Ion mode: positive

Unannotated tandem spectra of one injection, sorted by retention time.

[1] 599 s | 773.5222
238.124	15
309.278	22
690.049	13
738.489	22
769.526	15
770.013	36
770.537	20
771.430	14
771.525	18
773.524	100

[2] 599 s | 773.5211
309.279	15
467.307	8
506.670	8
512.691	8
554.362	9
763.512	8
770.196	8
771.023	10
771.788	10
773.518	100

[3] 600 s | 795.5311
207.935	6
309.280	13
431.286	5
467.273	5
552.375	6
699.437	6
791.520	7
793.059	8
793.559	7
795.536	100

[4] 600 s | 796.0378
133.084	8
309.274	10
310.279	9
476.128	8
627.340	8
739.500	10
792.558	9
793.475	8
793.544	30
796.042	100

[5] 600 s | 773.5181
284.261	6
309.279	6
602.891	7
654.437	6
699.470	7
762.654	7
769.533	7
771.035	7
771.551	8
773.526	100

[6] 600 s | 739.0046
209.084	9
310.277	11
445.268	9
492.665	10
509.008	10
727.519	17
735.242	10
736.189	10
737.500	10
739.002	100

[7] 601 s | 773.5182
108.087	7
234.143	7
309.280	12
744.302	7
769.530	8
769.832	13
770.036	8
770.510	7
771.534	10
773.524	100

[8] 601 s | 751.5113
310.281	14
513.005	11
625.337	12
685.434	13
747.504	11
748.008	18
749.030	16
749.372	15
749.542	19
751.513	100

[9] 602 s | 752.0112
87.056	9
545.365	10
685.449	16
749.025	14
749.163	13
749.499	23
749.834	12
750.176	16
750.505	13
752.008	100

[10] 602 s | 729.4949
685.435	100
686.438	53
687.444	15
688.450	3
725.492	2
726.181	3
729.493	7

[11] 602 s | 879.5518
217.104	100
218.111	13
795.541	20
796.033	7
797.042	8
822.243	5
822.563	4
830.552	4
875.664	4
876.088	5

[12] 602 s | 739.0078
301.193	12
309.281	39
327.722	12
479.244	11
666.491	11
685.439	18
686.438	14
707.482	13
737.507	23
738.998	100

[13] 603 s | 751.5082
87.046	8
358.901	7
409.770	9
473.988	11
607.398	9
685.440	14
696.972	7
749.495	14
749.821	15
751.506	100

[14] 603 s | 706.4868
247.844	4
383.140	6
495.282	6
551.327	4
663.452	7
664.458	6
703.483	8
703.999	4
704.852	5
706.482	100

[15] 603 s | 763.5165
101.072	100
293.162	14
309.282	11
492.661	13
706.114	13
706.482	32
760.019	16
760.516	56
761.016	70
761.513	53

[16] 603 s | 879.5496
217.104	100
218.107	15
739.010	2
749.634	2
795.555	8
795.634	3
796.031	11
796.540	4
797.527	3
876.587	4

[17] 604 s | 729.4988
685.436	100
686.438	59
687.441	14
688.450	3
725.828	5
726.170	4
729.495	22

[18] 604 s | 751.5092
309.273	14
487.819	7
670.060	7
685.396	6
685.471	6
686.442	9
749.042	9
749.502	19
749.823	9
751.507	100

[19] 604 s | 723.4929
383.142	3
439.202	3
495.266	6
551.330	6
663.452	11
664.465	4
665.461	4
685.436	100
686.438	22
687.445	4

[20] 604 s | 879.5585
217.104	100
218.107	18
309.278	4
795.526	11
796.042	6
796.528	6
856.597	4
875.606	5
876.060	4
876.555	3

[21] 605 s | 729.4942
685.435	100
686.440	63
687.447	17
694.468	2
703.449	3
725.493	10
725.833	6
726.164	5
727.014	2
729.496	28

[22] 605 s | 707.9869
175.133	3
439.206	4
551.325	8
705.481	7
705.786	3
705.818	4
706.011	5
706.153	76
706.482	100
707.985	18

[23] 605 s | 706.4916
267.176	4
305.864	3
438.287	3
495.261	5
607.410	4
663.452	3
664.459	5
703.980	6
704.173	3
706.484	100

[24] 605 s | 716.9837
232.067	14
247.156	21
262.141	14
309.278	14
493.312	14
607.396	17
700.852	19
714.452	16
715.475	55
716.982	100

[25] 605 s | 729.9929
309.284	4
685.437	100
686.442	73
687.443	21
688.444	4
694.473	2
726.163	6
726.504	7
728.013	3
729.997	32

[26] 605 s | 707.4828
117.084	8
157.107	7
551.332	7
607.390	10
663.463	9
704.497	7
704.966	7
705.500	15
705.814	13
707.483	100

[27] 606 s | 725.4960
495.264	3
496.273	3
551.331	5
607.397	5
663.456	12
664.463	9
685.437	100
686.437	37
687.440	9
725.494	10

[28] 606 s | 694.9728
157.106	15
175.137	21
186.123	17
215.153	21
233.174	19
247.835	21
273.194	20
322.230	20
505.345	15
694.967	100

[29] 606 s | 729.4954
309.282	2
685.363	3
685.437	100
686.442	57
687.440	11
725.499	6
725.828	11
726.170	6
726.499	7
729.495	38

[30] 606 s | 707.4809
87.045	12
186.122	12
309.274	11
438.797	9
551.317	15
663.458	13
664.451	9
705.514	11
705.802	10
707.482	100

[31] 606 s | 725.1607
439.201	3
495.266	8
551.326	3
607.394	4
663.453	10
664.453	7
685.435	100
686.440	38
687.440	9
725.162	13

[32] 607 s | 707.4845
248.165	6
309.278	9
495.266	8
607.389	5
663.457	5
664.457	6
704.506	9
705.487	10
705.815	6
707.480	100

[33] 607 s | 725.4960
439.199	4
551.330	4
663.456	4
685.433	100
686.441	48
687.447	7
723.163	3
723.517	5
723.991	3
725.499	21

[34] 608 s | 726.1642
663.455	12
664.456	7
685.434	100
686.439	52
687.445	10
706.501	7
723.991	8
724.251	14
724.494	22
726.160	32

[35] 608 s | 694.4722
234.186	11
261.139	11
263.224	10
289.689	11
371.236	11
435.991	11
446.304	12
447.305	18
691.525	11
694.476	100

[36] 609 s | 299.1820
142.049	5
159.016	6
183.135	6
241.044	5
253.170	7
267.066	5
283.172	6
297.161	12
299.180	100

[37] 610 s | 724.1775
180.109	13
436.825	15
467.811	13
663.964	13
668.389	14
685.437	100
686.433	26
687.445	14
719.003	14
721.493	18

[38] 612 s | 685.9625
102.064	7
107.086	7
237.106	9
251.020	7
271.055	11
307.957	11
651.451	7
682.980	7
683.078	7
685.968	100

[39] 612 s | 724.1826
225.160	26
255.156	21
265.137	22
503.304	27
612.408	22
685.436	100
686.459	30
690.806	27
719.027	22
722.489	23

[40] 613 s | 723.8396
273.194	45
286.938	36
306.206	44
309.270	41
325.211	56
663.450	38
685.439	100
686.445	59
719.980	42
721.482	37

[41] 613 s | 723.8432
99.081	22
389.255	22
475.002	27
647.443	24
685.436	100
686.452	23
720.410	26
721.509	71
722.229	38
723.845	39

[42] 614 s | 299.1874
184.898	97
241.140	81
252.878	71
253.176	58
283.176	100
297.139	74

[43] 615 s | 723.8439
253.844	28
267.175	30
390.878	35
429.281	32
583.387	30
669.700	27
672.088	30
685.437	100
720.128	30
720.969	67

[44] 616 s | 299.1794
115.956	6
133.087	7
174.971	9
231.061	7
241.138	7
253.180	7
257.138	9
267.157	8
297.171	7
299.182	100

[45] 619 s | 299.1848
80.945	7
123.079	7
164.017	7
186.004	8
226.083	7
231.093	10
253.209	11
297.131	16
297.234	5
299.183	100

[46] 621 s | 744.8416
117.093	9
273.183	10
313.195	23
725.499	19
728.833	8
742.490	20
743.024	14
743.199	9
743.262	9
744.843	100

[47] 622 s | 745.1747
239.916	16
438.289	13
473.981	13
474.323	20
726.162	17
726.514	14
742.242	14
743.011	16
743.511	29
745.177	100

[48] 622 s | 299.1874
80.948	5
231.055	4
251.048	4
253.183	11
256.262	3
256.981	5
258.885	4
271.192	4
297.168	8
299.184	100

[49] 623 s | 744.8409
272.845	6
325.216	7
352.895	7
380.247	7
407.329	7
493.327	11
670.461	8
701.462	7
725.190	7
744.841	100

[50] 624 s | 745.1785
233.172	7
680.112	6
707.955	7
725.498	6
725.819	6
742.835	7
743.001	9
743.481	12
743.526	11
745.178	100

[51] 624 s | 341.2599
83.012	44
93.071	52
135.044	62
183.090	46
206.011	46
206.162	52
207.022	50
251.009	63
282.993	100
339.179	48

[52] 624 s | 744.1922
101.096	41
137.110	56
186.127	39
215.150	49
247.833	50
612.413	42
740.526	40
740.840	50
742.263	44
742.521	100

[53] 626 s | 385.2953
150.932	5
158.107	6
201.011	6
317.122	6
329.113	6
380.993	6
383.239	15
383.280	8
383.309	8
385.293	100

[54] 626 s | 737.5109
101.096	28
185.115	27
212.100	25
248.161	29
264.175	25
700.999	28
734.834	81
735.157	100
735.493	88
735.807	34

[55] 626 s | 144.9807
114.952	2
115.961	4
121.939	4
121.966	100
131.962	20
132.964	6
144.982	31

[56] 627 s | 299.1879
80.940	54
133.086	54
135.092	63
184.892	57
253.178	100
257.015	100

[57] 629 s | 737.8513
215.142	71
247.829	100
383.113	42
429.308	54
583.892	44
670.474	63
734.506	51
735.117	44
735.162	51
735.487	76

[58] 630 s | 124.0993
83.063	100
84.056	80
